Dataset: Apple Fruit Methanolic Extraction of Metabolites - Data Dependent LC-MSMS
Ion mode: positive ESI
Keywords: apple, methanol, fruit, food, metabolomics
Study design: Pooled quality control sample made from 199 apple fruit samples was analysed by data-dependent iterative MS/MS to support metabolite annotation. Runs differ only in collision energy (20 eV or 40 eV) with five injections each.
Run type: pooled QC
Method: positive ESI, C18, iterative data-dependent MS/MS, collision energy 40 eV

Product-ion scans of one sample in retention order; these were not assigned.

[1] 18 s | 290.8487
m/z (Th),I(rel)
124.992,999
98.977,551
93.008,997
85.030,254
82.996,305
